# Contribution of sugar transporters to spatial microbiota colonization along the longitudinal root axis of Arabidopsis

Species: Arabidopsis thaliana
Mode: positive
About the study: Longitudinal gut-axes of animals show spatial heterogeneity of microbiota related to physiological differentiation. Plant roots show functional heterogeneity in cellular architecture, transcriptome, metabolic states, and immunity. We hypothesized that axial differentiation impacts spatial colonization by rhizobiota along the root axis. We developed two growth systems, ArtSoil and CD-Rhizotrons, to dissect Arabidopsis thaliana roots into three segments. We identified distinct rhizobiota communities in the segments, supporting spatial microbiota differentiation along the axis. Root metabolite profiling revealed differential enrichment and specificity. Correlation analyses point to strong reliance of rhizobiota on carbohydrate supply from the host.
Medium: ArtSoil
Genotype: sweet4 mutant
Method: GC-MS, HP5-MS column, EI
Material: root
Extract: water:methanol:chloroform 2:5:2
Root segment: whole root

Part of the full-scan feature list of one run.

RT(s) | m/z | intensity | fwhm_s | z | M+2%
1023 | 85.1 | 1.5e4 | 2 | - | -
1023 | 271.2 | 1.4e4 | 2 | 1 | 12
1024 | 202.1 | 2.2e4 | 3 | - | -
1025 | 227.0 | 2.6e4 | 2 | 1 | -
1026 | 299.1 | 3.1e4 | 2 | 1 | 15
1026 | 211.0 | 1.7e4 | 2 | 1 | -
1026 | 315.1 | 1.7e4 | 2 | 1 | 28
1027 | 242.1 | 3.2e4 | 2 | - | -
1027 | 156.1 | 2.2e4 | 2 | 1 | 11
1027 | 128.1 | 1.6e4 | 2 | - | -
1027 | 183.1 | 1.5e4 | 2 | 1 | -
1027 | 414.2 | 9.2e4 | 1 | 1 | 17
1027 | 325.1 | 1.6e4 | 1 | 1 | -
1032 | 333.1 | 3.3e4 | 2 | - | -
1032 | 103.0 | 2.0e4 | 2 | 1 | -
1037 | 221.1 | 2.2e4 | 2 | 1 | 15
1037 | 355.1 | 2.9e4 | 2 | 1 | 25
1037 | 429.1 | 2.8e4 | 2 | 1 | -
1037 | 281.0 | 1.9e4 | 2 | 1 | 19
1075 | 73.1 | 4.1e4 | 3 | - | -
1075 | 299.1 | 2.5e4 | 2 | 1 | 15
1075 | 387.2 | 2.1e4 | 2 | 1 | 20
1094 | 73.1 | 6.6e4 | 2 | 1 | -
1094 | 221.1 | 4.7e4 | 2 | 1 | 15
1094 | 281.0 | 4.4e4 | 2 | 1 | 19
1094 | 355.1 | 4.0e4 | 2 | 1 | 25
1094 | 429.1 | 3.8e4 | 2 | 1 | -
1094 | 503.2 | 1.9e4 | 2 | 1 | -
1113 | 318.1 | 1.9e4 | 2 | - | -
1114 | 204.1 | 3.5e4 | 2 | 1 | 9
1118 | 204.1 | 7.1e4 | 2 | 1 | 11
1118 | 73.0 | 4.2e4 | 3 | - | -
1119 | 361.2 | 2.5e4 | 2 | 1 | 15
1119 | 217.1 | 1.8e4 | 2 | - | -
1137 | 204.1 | 8.8e4 | 2 | 1 | 9
1137 | 73.0 | 5.1e4 | 2 | 1 | -
1137 | 217.1 | 2.0e4 | 2 | - | -
1137 | 361.2 | 4.4e4 | 2 | 1 | 15
1140 | 204.1 | 2.9e4 | 2 | 1 | 11
1146 | 217.1 | 1.6e4 | 2 | - | -
1146 | 361.2 | 1.7e4 | 2 | 1 | 19
1147 | 221.1 | 8.9e4 | 2 | 1 | 13
1147 | 73.1 | 8.9e4 | 2 | 1 | -
1147 | 281.0 | 7.9e4 | 2 | 1 | 18
1148 | 355.1 | 1.1e5 | 2 | 1 | 22
1148 | 429.1 | 5.4e4 | 2 | 1 | 28
1148 | 295.1 | 2.6e4 | 2 | 1 | 20
1148 | 503.2 | 2.5e4 | 2 | 1 | -
1148 | 341.0 | 2.2e4 | 2 | 1 | 28
1171 | 186.1 | 1.8e4 | 2 | 1 | 7
1197 | 103.1 | 1.3e5 | 2 | 1 | 5
1197 | 129.1 | 1.1e5 | 2 | 1 | 25
1197 | 189.1 | 4.0e4 | 2 | 1 | -
1197 | 117.0 | 3.1e4 | 2 | 1 | 16
1197 | 155.1 | 2.0e4 | 2 | - | -
1197 | 361.2 | 1.6e6 | 2 | 1 | 16
1197 | 217.1 | 5.3e5 | 2 | 1 | 11
1197 | 73.1 | 5.0e5 | 2 | 1 | 12
1197 | 147.1 | 3.5e5 | 2 | 1 | 11
1197 | 437.2 | 2.4e5 | 2 | 1 | 21
1197 | 271.1 | 1.9e5 | 2 | 1 | 12
1197 | 169.1 | 1.8e5 | 2 | 1 | 8
1197 | 243.1 | 1.1e5 | 2 | 1 | 28
1197 | 451.3 | 1.0e5 | 2 | 1 | 23
1197 | 319.2 | 9.2e4 | 2 | - | -
1197 | 191.1 | 8.6e4 | 2 | 1 | 13
1197 | 204.1 | 5.2e4 | 2 | - | -
1197 | 205.1 | 5.1e4 | 2 | - | -
1197 | 331.2 | 4.6e4 | 2 | 1 | 27
1197 | 230.1 | 4.2e4 | 2 | - | -
1197 | 133.0 | 3.5e4 | 2 | 1 | 13
1197 | 320.2 | 3.5e4 | 2 | - | -
1197 | 229.1 | 3.3e4 | 2 | - | -
1197 | 257.1 | 3.1e4 | 2 | 1 | -
1197 | 157.0 | 2.9e4 | 2 | 1 | 18
1197 | 231.1 | 2.7e4 | 2 | - | -
1197 | 143.0 | 2.4e4 | 2 | 1 | -
1197 | 305.1 | 1.9e4 | 2 | - | -
1197 | 259.1 | 1.9e4 | 2 | 1 | 11
1197 | 203.1 | 1.8e4 | 2 | - | -
1197 | 321.2 | 1.7e4 | 2 | 1 | 14
1197 | 215.1 | 1.5e4 | 2 | - | -
1197 | 345.1 | 1.5e4 | 2 | 1 | -
1197 | 291.1 | 1.4e4 | 2 | - | -
1198 | 355.1 | 1.6e5 | 2 | 1 | 23
1198 | 221.1 | 1.5e5 | 2 | 1 | 14
1198 | 429.1 | 1.1e5 | 2 | 1 | 29
1198 | 281.0 | 1.0e5 | 2 | 1 | 18
1198 | 207.0 | 8.0e4 | 2 | 1 | -
1198 | 295.1 | 4.3e4 | 2 | 1 | 19
1198 | 341.0 | 3.3e4 | 2 | 1 | 24
1198 | 503.2 | 2.5e4 | 2 | 1 | -
1198 | 369.1 | 2.0e4 | 2 | 1 | 27
1198 | 267.0 | 1.7e4 | 2 | 1 | 24
1198 | 415.1 | 1.6e4 | 2 | 1 | 29
1201 | 239.2 | 1.6e4 | 2 | 1 | -
1206 | 239.2 | 2.1e4 | 2 | 1 | 4
1234 | 185.1 | 4.6e4 | 1 | 1 | -
1235 | 361.2 | 1.6e4 | 2 | 1 | 17
1240 | 204.1 | 2.6e4 | 2 | - | -
